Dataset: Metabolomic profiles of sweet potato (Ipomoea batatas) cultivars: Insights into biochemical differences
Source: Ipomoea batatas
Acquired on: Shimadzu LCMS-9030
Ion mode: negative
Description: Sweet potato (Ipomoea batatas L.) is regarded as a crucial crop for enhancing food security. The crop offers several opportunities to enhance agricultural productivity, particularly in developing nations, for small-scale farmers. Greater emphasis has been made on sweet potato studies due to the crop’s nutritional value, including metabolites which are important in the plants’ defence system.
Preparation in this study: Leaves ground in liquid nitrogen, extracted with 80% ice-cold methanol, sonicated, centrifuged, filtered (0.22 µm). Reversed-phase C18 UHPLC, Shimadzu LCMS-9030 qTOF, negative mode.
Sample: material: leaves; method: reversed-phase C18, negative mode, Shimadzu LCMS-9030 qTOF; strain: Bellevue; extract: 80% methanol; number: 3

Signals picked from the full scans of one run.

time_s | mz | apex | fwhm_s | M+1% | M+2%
457 | 555.874 | 1.5e3 | 1 | - | -
457 | 555.557 | 2.2e3 | 1 | - | -
457 | 557.416 | 2.0e3 | 3 | - | -
457 | 691.261 | 1.1e3 | 15 | - | -
457 | 278.159 | 1.1e3 | 4 | - | -
457 | 565.195 | 1.1e3 | 20 | - | -
458 | 279.233 | 2.2e3 | 6 | 29 | -
458 | 445.971 | 2.0e3 | 3 | - | -
458 | 521.162 | 1.1e3 | 6 | - | -
458 | 556.149 | 2.4e3 | 2 | - | -
458 | 652.251 | 1.5e3 | 5 | - | -
458 | 556.572 | 1.2e3 | 5 | - | -
458 | 855.485 | 1.1e3 | 6 | - | -
458 | 927.501 | 2.1e3 | 6 | 50 | -
458 | 555.568 | 1.5e3 | 2 | - | -
458 | 427.165 | 1.4e3 | 7 | - | -
458 | 550.249 | 1.3e3 | 9 | - | -
458 | 557.971 | 9.2e2 | 5 | - | -
458 | 949.486 | 2.7e3 | 6 | - | -
458 | 482.384 | 1.9e3 | 4 | - | -
458 | 445.142 | 1.3e3 | 2 | - | -
458 | 556.447 | 1.7e3 | 2 | - | -
458 | 134.894 | 1.5e3 | 18 | - | -
458 | 446.422 | 1.3e3 | 2 | - | -
459 | 716.375 | 1.5e3 | 8 | - | -
459 | 555.680 | 1.4e3 | 2 | - | -
459 | 651.248 | 3.1e3 | 5 | - | -
459 | 481.459 | 2.1e3 | 1 | - | -
459 | 557.001 | 1.8e3 | 2 | - | -
459 | 445.808 | 1.8e3 | 2 | - | -
459 | 408.162 | 1.3e3 | 8 | - | -
459 | 557.191 | 1.1e3 | 5 | - | -
459 | 950.488 | 1.4e3 | 7 | - | -
459 | 555.610 | 1.4e3 | 1 | - | -
459 | 592.234 | 1.3e3 | 6 | - | -
459 | 555.921 | 1.2e3 | 2 | - | -
460 | 556.018 | 1.7e3 | 2 | 77 | -
460 | 555.657 | 1.4e3 | 5 | - | -
460 | 556.486 | 1.3e3 | 6 | - | -
460 | 556.403 | 2.6e3 | 8 | - | -
460 | 555.783 | 1.5e3 | 2 | - | -
460 | 557.385 | 1.5e3 | 2 | - | -
460 | 556.940 | 1.3e3 | 4 | - | -
460 | 483.377 | 1.1e3 | 1 | - | -
460 | 481.964 | 9.9e2 | 2 | - | -
460 | 963.525 | 1.4e3 | 5 | - | -
460 | 555.836 | 2.3e3 | 2 | - | -
460 | 556.093 | 1.6e3 | 2 | - | -
460 | 833.520 | 1.3e3 | 13 | - | -
460 | 556.970 | 1.2e3 | 4 | - | -
460 | 482.415 | 9.8e2 | 3 | - | -
460 | 445.161 | 1.4e3 | 2 | - | -
460 | 481.850 | 1.1e3 | 2 | - | -
460 | 481.539 | 9.2e2 | 2 | - | -
461 | 556.857 | 1.6e3 | 2 | - | -
461 | 446.748 | 1.3e3 | 5 | - | -
461 | 556.463 | 9.4e2 | 2 | - | -
461 | 555.597 | 1.5e3 | 2 | - | -
461 | 445.712 | 1.4e3 | 3 | - | -
461 | 481.409 | 2.7e3 | 10 | - | -
461 | 556.558 | 1.2e3 | 2 | - | -
461 | 483.859 | 1.1e3 | 3 | - | -
461 | 556.451 | 1.6e3 | 2 | - | -
461 | 484.663 | 1.0e3 | 1 | - | -
462 | 605.302 | 9.2e2 | 12 | - | -
462 | 951.500 | 1.9e3 | 5 | 46 | -
462 | 445.847 | 1.3e3 | 1 | - | -
462 | 556.021 | 1.1e3 | 2 | - | -
462 | 445.680 | 2.0e3 | 2 | - | -
462 | 556.064 | 1.4e3 | 2 | - | -
462 | 445.892 | 1.3e3 | 2 | - | -
462 | 987.522 | 1.1e3 | 5 | 49 | -
462 | 556.415 | 2.5e3 | 4 | - | -
462 | 555.911 | 1.3e3 | 2 | - | -
462 | 556.231 | 1.2e3 | 3 | - | -
462 | 483.859 | 1.1e3 | 3 | - | -
462 | 483.515 | 1.1e3 | 4 | - | -
463 | 967.555 | 2.1e3 | 5 | 49 | -
463 | 453.283 | 1.8e3 | 9 | - | -
463 | 555.937 | 1.6e3 | 2 | - | -
463 | 445.988 | 1.5e3 | 1 | - | -
463 | 581.555 | 1.5e3 | 1 | - | -
463 | 556.151 | 2.8e3 | 2 | - | -
463 | 965.540 | 2.3e3 | 5 | 51 | -
463 | 486.282 | 1.6e3 | 8 | - | -
463 | 445.917 | 1.3e3 | 4 | - | -
463 | 483.782 | 1.2e3 | 3 | - | -
463 | 446.163 | 1.1e3 | 2 | - | -
463 | 445.672 | 9.8e2 | 1 | - | -
463 | 481.391 | 3.1e3 | 9 | - | -
463 | 555.182 | 2.9e3 | 1 | - | -
463 | 255.178 | 1.6e3 | 2 | - | -
463 | 483.731 | 1.6e3 | 2 | - | -
463 | 484.389 | 1.5e3 | 4 | - | -
463 | 581.894 | 1.4e3 | 2 | - | -
463 | 555.780 | 1.4e3 | 1 | - | -
463 | 582.262 | 1.3e3 | 4 | 68 | -
463 | 483.904 | 1.2e3 | 3 | - | -
463 | 929.516 | 9.7e2 | 5 | - | -
463 | 582.795 | 9.2e2 | 2 | - | -
464 | 556.210 | 1.6e3 | 2 | - | -
464 | 445.473 | 1.6e3 | 2 | - | -
464 | 445.898 | 9.2e2 | 2 | - | -
464 | 684.471 | 1.8e3 | 27 | - | -
464 | 582.039 | 1.5e3 | 2 | - | -
464 | 445.820 | 1.3e3 | 2 | - | -
464 | 585.202 | 1.5e3 | 4 | - | -
464 | 484.178 | 1.5e3 | 3 | 28 | -
464 | 482.386 | 1.5e3 | 1 | - | -
464 | 582.413 | 1.5e3 | 2 | 81 | -
464 | 582.114 | 1.4e3 | 2 | - | -
464 | 582.998 | 1.0e3 | 4 | - | -
464 | 255.173 | 1.7e3 | 3 | - | -
464 | 583.058 | 1.6e3 | 1 | 54 | -
464 | 582.738 | 9.8e2 | 7 | - | -
464 | 834.523 | 9.2e2 | 7 | - | -
464 | 651.290 | 9.1e2 | 6 | - | -
465 | 484.413 | 1.9e3 | 2 | - | -
465 | 555.400 | 1.5e3 | 18 | - | -
465 | 581.931 | 1.1e3 | 2 | - | -
465 | 581.821 | 1.0e3 | 2 | - | -
465 | 484.405 | 2.4e3 | 4 | - | -
465 | 582.571 | 9.4e2 | 3 | - | -
465 | 547.438 | 1.6e3 | 4 | - | -
465 | 650.292 | 1.5e3 | 7 | - | -
465 | 582.017 | 1.0e3 | 2 | - | -
465 | 572.294 | 1.8e3 | 7 | - | -
465 | 581.538 | 1.3e3 | 2 | - | -
465 | 559.307 | 1.1e3 | 3 | - | -
465 | 583.090 | 1.1e3 | 4 | - | -
465 | 481.363 | 9.9e2 | 2 | - | -
465 | 581.740 | 9.8e2 | 4 | - | -
465 | 484.105 | 1.2e3 | 3 | - | -
465 | 556.397 | 9.5e2 | 2 | - | -
466 | 581.468 | 3.1e3 | 6 | - | -
466 | 615.293 | 1.9e3 | 4 | - | -
466 | 556.433 | 1.3e3 | 2 | - | -
466 | 599.312 | 1.1e3 | 6 | - | -
466 | 585.305 | 1.1e3 | 10 | - | -
466 | 483.497 | 1.1e3 | 2 | - | -
466 | 582.078 | 2.1e3 | 3 | - | -
466 | 535.387 | 1.5e3 | 11 | - | -
466 | 581.853 | 1.5e3 | 4 | - | -
466 | 556.203 | 1.1e3 | 2 | - | -
466 | 582.861 | 1.1e3 | 2 | - | -
466 | 483.598 | 9.0e2 | 3 | - | -
466 | 624.267 | 1.1e3 | 2 | - | -
466 | 582.941 | 1.1e3 | 5 | - | -
466 | 607.258 | 2.9e3 | 4 | 46 | -
466 | 582.901 | 1.1e3 | 3 | - | -
466 | 581.096 | 1.1e3 | 3 | - | -
466 | 533.290 | 1.1e3 | 10 | - | -
466 | 583.482 | 9.3e2 | 2 | - | -
467 | 447.378 | 3.6e3 | 1 | - | -
467 | 582.460 | 3.4e3 | 2 | - | -
467 | 447.528 | 1.3e3 | 1 | - | -
467 | 581.974 | 1.4e3 | 3 | - | -
467 | 483.477 | 9.2e2 | 2 | - | -
467 | 445.755 | 9.2e2 | 2 | - | -
467 | 555.422 | 1.5e3 | 2 | - | -
467 | 582.117 | 1.5e3 | 1 | - | -
467 | 447.403 | 3.8e3 | 1 | - | -
467 | 447.885 | 1.1e3 | 1 | - | -
467 | 483.569 | 1.3e3 | 2 | - | -
467 | 555.169 | 1.1e3 | 2 | - | -
468 | 445.357 | 3.8e3 | 1 | - | -
468 | 582.190 | 3.3e3 | 4 | - | -
468 | 583.430 | 1.8e3 | 8 | - | -
468 | 581.417 | 1.1e3 | 3 | - | -
468 | 582.021 | 9.0e2 | 2 | - | -
468 | 582.152 | 2.0e3 | 5 | 41 | -
468 | 582.414 | 1.9e3 | 5 | 61 | -
468 | 647.231 | 2.8e3 | 7 | - | -
468 | 445.342 | 2.1e3 | 3 | - | -
468 | 601.187 | 1.4e3 | 20 | - | -
469 | 894.502 | 1.2e3 | 6 | - | -
469 | 483.380 | 1.2e3 | 3 | - | -
469 | 648.234 | 1.2e3 | 7 | - | -
469 | 581.627 | 1.0e3 | 2 | - | -
469 | 446.354 | 9.4e2 | 3 | - | -
469 | 953.516 | 2.6e3 | 11 | 53 | 22
469 | 567.210 | 1.3e3 | 4 | - | -
469 | 893.491 | 2.2e3 | 25 | - | -
469 | 355.159 | 1.5e3 | 4 | 33 | -
469 | 445.484 | 1.1e3 | 2 | - | -
470 | 374.133 | 1.7e3 | 5 | 37 | -
470 | 337.206 | 1.7e3 | 5 | - | -
470 | 483.500 | 1.1e3 | 2 | - | -
470 | 436.256 | 9.7e2 | 8 | - | -
470 | 581.549 | 1.6e3 | 2 | - | -
470 | 447.121 | 1.1e3 | 2 | - | -
470 | 602.186 | 9.6e2 | 3 | - | -
470 | 447.207 | 2.2e3 | 1 | - | -
470 | 445.369 | 1.7e3 | 1 | - | -
470 | 483.424 | 1.0e3 | 3 | - | -
471 | 447.161 | 3.1e3 | 4 | - | -
471 | 978.436 | 1.8e3 | 13 | - | -
471 | 449.804 | 1.3e3 | 11 | - | -
471 | 985.483 | 1.2e3 | 11 | - | -
471 | 446.116 | 1.0e3 | 2 | - | -
471 | 578.217 | 9.2e2 | 3 | - | -
471 | 445.331 | 1.8e3 | 2 | - | -
471 | 421.341 | 1.6e3 | 2 | - | -
471 | 445.203 | 1.4e3 | 2 | - | -
471 | 615.167 | 1.1e3 | 11 | - | -
471 | 451.256 | 1.1e3 | 20 | - | -
471 | 979.440 | 1.3e3 | 12 | 53 | -
471 | 445.101 | 1.1e3 | 2 | - | -
471 | 449.831 | 1.1e3 | 21 | - | -
471 | 547.812 | 1.0e3 | 3 | - | -
471 | 547.458 | 9.9e2 | 1 | - | -
471 | 449.977 | 9.9e2 | 3 | - | -
472 | 446.419 | 9.4e2 | 1 | - | -
472 | 578.220 | 9.3e2 | 13 | - | -
472 | 581.415 | 1.4e3 | 6 | - | -
472 | 449.599 | 2.6e3 | 6 | 55 | -
472 | 445.115 | 1.3e3 | 2 | - | -
472 | 449.489 | 1.1e3 | 19 | - | -
472 | 548.819 | 1.1e3 | 2 | - | -
472 | 995.566 | 2.0e3 | 9 | 61 | -
472 | 449.778 | 1.5e3 | 9 | - | -
472 | 587.171 | 1.1e3 | 15 | - | -
472 | 653.303 | 9.2e2 | 6 | - | -
472 | 445.168 | 1.3e3 | 2 | - | -
473 | 448.443 | 2.1e3 | 14 | - | -
473 | 449.544 | 1.7e3 | 9 | - | -
473 | 483.379 | 1.1e3 | 3 | - | -
473 | 280.237 | 2.8e3 | 16 | - | -
473 | 449.224 | 2.3e3 | 19 | - | -
473 | 448.991 | 2.2e3 | 11 | - | -
473 | 448.963 | 1.8e3 | 11 | - | -
473 | 450.005 | 1.3e3 | 8 | - | -
473 | 450.171 | 1.3e3 | 13 | - | -
473 | 421.755 | 1.2e3 | 2 | - | -
473 | 445.482 | 1.1e3 | 2 | 87 | -
473 | 931.534 | 2.1e3 | 11 | - | -
473 | 445.074 | 1.2e3 | 2 | - | -
473 | 547.863 | 9.2e2 | 1 | - | -
474 | 919.501 | 2.9e3 | 19 | - | -
474 | 449.089 | 2.6e3 | 20 | - | -
474 | 449.715 | 1.8e3 | 19 | - | -
474 | 449.935 | 1.0e3 | 10 | 67 | -
474 | 582.150 | 1.0e3 | 3 | - | -
474 | 449.567 | 2.3e3 | 8 | 67 | -
474 | 421.334 | 1.4e3 | 14 | - | -
474 | 448.619 | 3.9e3 | 20 | 84 | -
474 | 448.666 | 3.8e3 | 18 | - | -
474 | 448.513 | 3.4e3 | 20 | - | -
474 | 448.857 | 3.2e3 | 19 | 68 | -
474 | 483.393 | 3.0e3 | 3 | - | -
474 | 447.652 | 2.5e3 | 4 | - | -
474 | 449.022 | 2.4e3 | 20 | - | -
474 | 581.129 | 1.3e3 | 2 | - | -
474 | 451.054 | 9.3e2 | 20 | - | -
474 | 448.794 | 3.8e3 | 19 | - | -
474 | 449.631 | 2.7e3 | 16 | - | -
474 | 448.487 | 2.6e3 | 16 | - | -
474 | 445.195 | 1.5e3 | 2 | - | -
474 | 445.757 | 1.4e3 | 1 | - | -
474 | 445.338 | 1.4e3 | 2 | - | -
474 | 446.971 | 1.2e3 | 4 | - | -
474 | 450.564 | 1.0e3 | 11 | - | -
475 | 448.468 | 1.7e3 | 17 | - | -
475 | 449.758 | 1.6e3 | 9 | - | -
475 | 445.096 | 1.4e3 | 3 | - | -
475 | 450.617 | 1.1e3 | 20 | - | -
475 | 448.591 | 3.8e3 | 20 | 32 | 26
475 | 896.644 | 1.3e3 | 3 | - | -
475 | 547.407 | 1.2e3 | 10 | - | -
475 | 450.644 | 1.1e3 | 19 | - | -
475 | 448.823 | 3.3e3 | 18 | - | -
475 | 449.351 | 1.8e3 | 1 | 107 | -
475 | 450.470 | 1.0e3 | 13 | - | -
475 | 444.817 | 9.5e2 | 2 | - | -
475 | 447.620 | 3.5e3 | 11 | - | -
475 | 449.056 | 2.6e3 | 14 | - | -
475 | 449.662 | 2.5e3 | 12 | 33 | -
475 | 449.517 | 1.8e3 | 20 | - | -
475 | 896.684 | 1.6e3 | 1 | - | -
475 | 483.409 | 1.3e3 | 4 | - | -
475 | 449.862 | 1.1e3 | 6 | - | -
475 | 448.566 | 2.8e3 | 19 | - | -
475 | 449.741 | 2.2e3 | 7 | - | -
475 | 421.460 | 2.1e3 | 2 | - | -
475 | 445.519 | 1.4e3 | 2 | - | -
475 | 450.035 | 1.3e3 | 21 | - | -
475 | 422.589 | 9.7e2 | 2 | - | -
476 | 563.172 | 1.4e3 | 21 | - | -
476 | 897.654 | 9.8e2 | 3 | - | -
476 | 582.154 | 9.2e2 | 2 | - | -
476 | 449.165 | 3.5e3 | 11 | - | -
476 | 479.299 | 3.1e3 | 13 | - | -
476 | 550.183 | 2.0e3 | 20 | - | -
476 | 421.898 | 1.6e3 | 3 | - | -
476 | 932.538 | 1.1e3 | 11 | - | -
476 | 421.669 | 1.2e3 | 3 | - | -
476 | 422.355 | 2.9e3 | 2 | - | -
476 | 448.939 | 1.6e3 | 10 | - | -
476 | 896.664 | 1.2e3 | 2 | - | -
477 | 445.451 | 1.7e3 | 2 | - | -
477 | 896.702 | 9.6e2 | 3 | - | -
477 | 448.887 | 2.6e3 | 19 | 60 | -
477 | 448.915 | 2.1e3 | 18 | - | -
477 | 451.021 | 1.0e3 | 15 | - | -
477 | 422.325 | 9.3e2 | 2 | - | -
477 | 450.540 | 1.4e3 | 4 | 45 | -
477 | 449.906 | 9.3e2 | 8 | - | -
477 | 421.435 | 1.1e3 | 2 | - | -
477 | 446.030 | 1.1e3 | 2 | - | -
478 | 449.599 | 2.1e3 | 2 | - | -
478 | 961.604 | 1.3e3 | 11 | - | -
478 | 421.785 | 1.0e3 | 2 | - | -
478 | 450.499 | 1.0e3 | 1 | - | -
478 | 447.477 | 3.6e3 | 9 | - | -
478 | 447.150 | 2.1e3 | 1 | - | -
478 | 449.457 | 9.4e2 | 12 | - | -
478 | 422.606 | 1.5e3 | 2 | - | -
478 | 445.106 | 1.3e3 | 2 | - | -
478 | 913.594 | 1.1e3 | 8 | - | -
478 | 446.083 | 1.0e3 | 2 | - | -
478 | 253.218 | 9.2e2 | 18 | - | -
478 | 546.234 | 1.2e3 | 11 | - | -
479 | 421.550 | 1.2e3 | 3 | - | -
479 | 445.547 | 1.0e3 | 2 | - | -
479 | 447.179 | 2.0e3 | 2 | - | -
479 | 421.857 | 1.5e3 | 3 | - | -
479 | 421.747 | 1.3e3 | 1 | - | -
479 | 445.389 | 1.3e3 | 2 | - | -
479 | 422.388 | 1.2e3 | 3 | - | -
479 | 421.614 | 1.3e3 | 4 | - | -
479 | 445.440 | 1.1e3 | 5 | - | -
479 | 421.939 | 1.6e3 | 1 | - | -
479 | 447.078 | 1.3e3 | 3 | - | -
480 | 960.602 | 3.7e3 | 11 | - | -
480 | 421.834 | 1.1e3 | 2 | - | -
480 | 576.180 | 1.0e3 | 13 | - | -
480 | 421.443 | 1.5e3 | 2 | - | -
480 | 421.736 | 1.3e3 | 2 | - | -
480 | 421.481 | 1.2e3 | 2 | - | -
480 | 620.261 | 2.2e3 | 6 | - | -
481 | 949.567 | 1.3e3 | 7 | - | -
481 | 422.706 | 1.0e3 | 11 | - | -
481 | 423.049 | 9.7e2 | 4 | - | -
481 | 422.360 | 2.0e3 | 4 | - | -
481 | 445.337 | 1.4e3 | 3 | - | -
481 | 421.759 | 1.2e3 | 5 | - | -
481 | 421.843 | 9.9e2 | 1 | - | -
481 | 422.366 | 1.9e3 | 2 | - | -
481 | 421.461 | 1.7e3 | 2 | - | -
481 | 447.111 | 1.2e3 | 2 | - | -
481 | 445.462 | 1.2e3 | 2 | - | -
481 | 421.790 | 1.1e3 | 2 | - | -
482 | 447.991 | 3.1e3 | 3 | - | -
482 | 185.022 | 2.8e3 | 15 | - | -
482 | 447.151 | 2.4e3 | 3 | - | -
482 | 421.571 | 1.6e3 | 1 | - | -
482 | 895.661 | 1.6e3 | 2 | 68 | -
482 | 421.898 | 1.2e3 | 3 | - | -
482 | 445.576 | 1.1e3 | 3 | - | -
482 | 447.125 | 1.3e3 | 2 | - | -
482 | 422.389 | 1.1e3 | 1 | - | -
482 | 422.330 | 1.1e3 | 5 | - | -
482 | 445.359 | 1.1e3 | 2 | - | -
482 | 421.658 | 1.0e3 | 2 | 77 | -
482 | 422.184 | 9.6e2 | 2 | - | -
483 | 517.247 | 1.3e3 | 10 | - | -
483 | 583.227 | 2.7e3 | 10 | - | -
483 | 567.155 | 2.5e3 | 14 | - | -
483 | 896.683 | 9.5e2 | 3 | - | -
483 | 381.232 | 1.5e3 | 5 | - | -
483 | 421.714 | 1.2e3 | 1 | - | -
483 | 445.326 | 9.8e2 | 2 | - | -
483 | 530.176 | 3.6e3 | 21 | - | -
483 | 568.151 | 2.5e3 | 22 | 47 | -
483 | 963.382 | 9.4e2 | 14 | 84 | -
483 | 280.178 | 3.0e3 | 2 | - | -
483 | 450.138 | 1.8e3 | 20 | - | -
483 | 421.933 | 1.4e3 | 1 | - | -
483 | 449.350 | 1.3e3 | 6 | - | -
484 | 421.881 | 1.1e3 | 2 | - | -
484 | 447.621 | 2.5e3 | 7 | - | -
484 | 588.180 | 1.8e3 | 12 | - | -
484 | 445.088 | 1.1e3 | 2 | - | -
484 | 421.438 | 9.9e2 | 3 | - | -
484 | 449.599 | 1.9e3 | 6 | - | -
484 | 489.279 | 1.1e3 | 5 | - | -
484 | 421.874 | 1.1e3 | 3 | - | -
484 | 547.424 | 1.0e3 | 2 | - | -
484 | 576.180 | 1.0e3 | 13 | 48 | -
485 | 449.143 | 1.4e3 | 10 | - | -
485 | 445.179 | 9.3e2 | 3 | - | -
485 | 448.020 | 1.7e3 | 4 | - | -
485 | 572.118 | 9.9e2 | 10 | - | -
485 | 421.519 | 9.5e2 | 2 | - | -
485 | 447.639 | 3.1e3 | 20 | - | -
485 | 531.178 | 1.4e3 | 11 | - | -
485 | 462.272 | 1.3e3 | 8 | - | -
485 | 449.963 | 1.1e3 | 2 | - | -
486 | 422.362 | 2.5e3 | 5 | - | -
486 | 449.599 | 1.9e3 | 7 | - | -
